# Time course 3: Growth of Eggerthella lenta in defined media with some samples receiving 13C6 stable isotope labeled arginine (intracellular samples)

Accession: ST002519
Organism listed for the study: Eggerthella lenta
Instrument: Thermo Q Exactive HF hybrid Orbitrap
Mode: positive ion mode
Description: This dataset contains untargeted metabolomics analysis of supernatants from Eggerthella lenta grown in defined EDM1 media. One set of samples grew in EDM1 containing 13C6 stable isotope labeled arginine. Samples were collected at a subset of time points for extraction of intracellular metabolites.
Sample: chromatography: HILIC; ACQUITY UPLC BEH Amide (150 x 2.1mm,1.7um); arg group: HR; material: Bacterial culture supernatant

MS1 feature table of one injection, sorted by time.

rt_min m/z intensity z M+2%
1.30 221.2018 1.7e5 - -
1.30 114.0807 1.4e5 - -
1.30 140.9667 9.8e4 - -
1.31 198.1769 2.9e5 - -
1.31 833.0652 1.1e5 - -
1.31 144.9924 8.9e4 - -
1.31 97.0762 7.3e4 - -
1.31 112.1124 5.8e4 - -
1.31 74.1081 5.1e4 - -
1.32 214.0346 4.1e5 - -
1.32 214.1491 3.4e5 - -
1.32 74.0602 2.3e5 - -
1.32 196.1795 2.2e5 - -
1.32 223.1545 1.9e5 - -
1.32 419.3160 9.4e4 - -
1.32 110.0603 6.7e4 - -
1.32 212.0006 3.2e5 - -
1.32 115.9595 1.3e5 - -
1.32 227.9569 8.3e4 - -
1.32 427.8064 5.2e4 - -
1.33 209.9459 3.3e5 - -
1.33 373.8874 1.8e5 - -
1.33 394.9077 1.7e5 - -
1.33 249.9756 1.0e5 - -
1.33 156.9862 9.9e4 - -
1.33 213.2076 9.7e4 - -
1.33 832.5632 8.7e4 - -
1.33 117.1024 8.7e4 - -
1.33 141.9995 7.3e4 - -
1.34 355.8767 4.3e5 - -
1.34 339.1371 4.0e5 - -
1.34 96.0809 4.0e5 - -
1.34 464.8907 3.3e5 - -
1.34 291.9994 2.7e5 - -
1.34 183.9852 2.6e5 - -
1.34 208.1700 2.5e5 - -
1.34 341.9242 2.2e5 - -
1.34 248.9778 1.9e5 - -
1.34 180.1748 1.9e5 - -
1.34 330.3008 1.8e5 - -
1.34 154.9671 1.4e5 - -
1.34 357.2751 1.4e5 - -
1.34 61.0477 1.4e5 - -
1.34 147.9522 1.3e5 - -
1.34 254.9688 1.1e5 - -
1.34 104.0707 1.1e5 - -
1.34 293.9998 8.9e4 - -
1.34 186.1685 6.6e4 - -
1.34 468.9608 6.4e4 - -
1.34 158.9980 5.1e4 - -
1.35 501.8069 1.1e5 - -
1.35 104.9591 1.0e5 - -
1.35 183.0317 1.0e5 - -
1.35 108.5176 9.1e4 - -
1.35 84.0445 8.6e4 - -
1.35 196.2204 8.5e4 - -
1.35 331.3040 7.7e4 - -
1.35 159.0268 6.9e4 - -
1.35 854.5762 6.6e4 - -
1.35 103.0868 6.2e4 - -
1.35 94.0654 6.2e4 - -
1.36 327.1741 1.5e5 - -
1.36 309.2539 1.4e5 - -
1.36 133.0763 8.8e4 - -
1.36 109.0225 7.7e4 - -
1.36 313.1441 6.9e4 - -
1.37 115.0887 4.5e5 - -
1.37 228.1790 2.7e5 - -
1.37 114.4344 1.7e5 - -
1.37 113.7499 1.6e5 - -
1.37 249.1695 1.5e5 - -
1.37 182.1221 9.5e4 - -
1.37 311.2697 8.0e4 - -
1.37 118.1227 5.7e4 - -
1.37 115.0973 1.9e5 - -
1.37 275.2332 1.1e5 - -
1.37 90.5071 7.3e4 - -
1.38 394.7937 7.3e4 - -
1.39 214.0304 3.7e5 - -
1.39 326.0928 3.1e5 - -
1.39 174.1491 1.2e5 - -
1.39 224.9885 1.2e5 - -
1.39 330.2465 1.2e5 - -
1.39 181.1701 8.3e4 - -
1.39 228.0082 7.4e4 - -
1.39 183.9622 6.6e4 - -
1.39 536.7281 6.2e4 - -
1.39 229.1925 5.9e4 - -
1.39 172.0971 5.3e4 - -
1.39 200.0746 4.7e4 - -
1.40 141.9523 3.3e5 - -
1.40 198.1769 2.6e5 - -
1.40 196.1618 2.4e5 - -
1.40 300.8975 1.9e5 - -
1.40 214.9723 1.8e5 - -
1.40 226.0123 1.6e5 - -
1.40 328.0910 1.5e5 - -
1.40 408.7879 1.4e5 - -
1.40 214.1190 1.2e5 - -
1.40 211.1805 1.1e5 - -
